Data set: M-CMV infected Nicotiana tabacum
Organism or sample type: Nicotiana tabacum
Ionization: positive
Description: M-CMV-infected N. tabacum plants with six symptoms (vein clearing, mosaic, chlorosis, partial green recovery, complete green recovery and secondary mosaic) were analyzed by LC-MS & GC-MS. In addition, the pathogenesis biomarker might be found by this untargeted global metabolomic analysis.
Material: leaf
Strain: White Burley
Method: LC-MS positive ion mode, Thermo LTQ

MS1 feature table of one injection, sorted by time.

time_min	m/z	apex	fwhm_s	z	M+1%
0.02	154.8	3.5e5	2	-	-
0.02	136.8	2.4e5	2	-	-
0.02	151.0	1.2e5	2	-	-
0.02	182.8	9.2e4	2	-	-
0.02	165.0	7.7e4	2	-	-
0.53	134.9	7.8e4	5	-	-
0.54	120.1	6.2e4	5	-	-
0.55	218.8	1.4e6	5	-	-
0.55	136.8	1.4e6	5	-	-
0.55	146.1	6.2e5	5	1	18
0.55	164.8	5.7e5	5	-	-
0.55	138.1	3.7e5	4	-	-
0.55	166.1	2.6e5	4	-	-
0.55	234.1	1.8e5	4	-	-
0.55	148.9	1.8e5	5	-	-
0.55	180.9	1.6e5	5	-	-
0.55	184.7	1.3e5	4	-	-
0.55	246.9	1.1e5	5	-	-
0.55	156.6	1.0e5	5	-	-
0.55	248.8	9.4e4	4	-	-
0.55	122.9	6.2e6	5	1	15
0.55	150.9	2.5e6	4	1	16
0.55	138.9	1.1e6	5	1	3
0.55	166.8	9.9e5	4	-	-
0.55	105.0	8.3e5	5	1	16
0.55	220.9	4.1e5	5	1	22
0.55	219.9	3.9e5	4	-	-
0.55	234.8	3.7e5	4	1	27
0.55	119.0	3.4e5	5	-	-
0.55	232.9	3.3e5	5	-	-
0.55	89.1	2.6e5	5	-	-
0.55	120.9	2.5e5	5	-	-
0.55	133.0	2.2e5	5	-	-
0.55	178.9	1.6e5	5	-	-
0.55	194.8	1.4e5	3	-	-
0.55	348.5	5.7e4	4	1	20
0.56	304.8	6.0e4	5	-	-
0.56	160.0	6.0e4	4	-	-
0.57	194.2	5.7e4	3	-	-
0.57	400.4	6.9e4	3	-	-
0.60	237.0	9.1e4	3	1	22
0.60	112.0	9.1e4	5	-	-
0.61	320.9	1.9e5	2	1	20
0.61	170.9	1.7e5	6	1	15
0.61	518.7	8.4e4	2	-	-
0.61	323.0	6.6e4	2	-	-
0.61	406.8	6.3e4	2	-	-
0.62	404.8	1.2e5	2	1	19
0.62	488.8	1.1e5	2	1	22
0.62	656.6	5.8e4	1	-	-
0.62	490.9	5.7e4	3	-	-
0.63	542.7	4.4e5	2	-	-
0.63	374.8	4.2e5	2	1	13
0.63	458.7	3.5e5	2	-	-
0.63	544.8	2.4e5	2	1	12
0.63	376.8	1.5e5	2	-	-
0.63	710.5	1.4e5	2	1	30
0.63	460.8	1.3e5	2	1	8
0.63	628.7	1.3e5	2	1	17
0.63	526.8	9.6e4	2	1	10
0.63	544.0	8.5e4	2	-	-
0.63	358.9	7.6e4	2	-	-
0.63	794.5	7.3e4	1	1	48
0.63	84.9	6.3e4	5	-	-
0.63	610.6	5.7e4	2	-	-
0.63	290.9	9.0e5	2	1	6
0.63	206.9	8.0e5	2	1	4
0.63	168.8	7.3e5	2	-	-
0.63	626.6	1.8e5	2	1	21
0.63	712.6	8.5e4	2	1	30
0.63	796.6	7.1e4	2	1	27
0.63	275.0	6.9e4	2	-	-
0.63	442.9	6.3e4	2	-	-
0.63	464.8	6.3e4	2	-	-
0.63	632.7	6.2e4	4	-	-
0.63	716.7	5.9e4	2	-	-
0.63	380.9	5.7e4	2	-	-
0.64	532.8	8.5e4	2	-	-
0.64	364.8	5.8e4	1	-	-
0.65	112.9	1.1e5	2	-	-
0.65	219.1	9.7e4	2	1	16
0.65	281.0	8.2e4	1	-	-
0.65	197.0	7.4e4	1	-	-
0.65	283.0	6.8e4	2	-	-
0.65	104.0	5.5e6	2	1	6
0.65	185.1	4.6e5	1	-	-
0.65	243.2	2.7e5	1	-	-
0.65	175.1	1.1e5	2	-	-
0.65	172.1	9.6e4	1	-	-
0.66	147.0	4.2e6	1	-	-
0.66	225.1	9.3e5	1	1	21
0.66	134.0	8.4e5	1	-	-
0.66	133.1	4.3e5	1	-	-
0.66	90.0	2.3e5	1	-	-
0.66	184.1	2.3e5	1	-	-
0.67	320.9	1.2e5	1	1	10
0.67	120.0	4.2e5	2	1	6
0.68	148.1	2.0e6	3	1	7
0.68	339.2	1.7e5	2	1	15
0.68	188.0	1.0e5	3	1	22
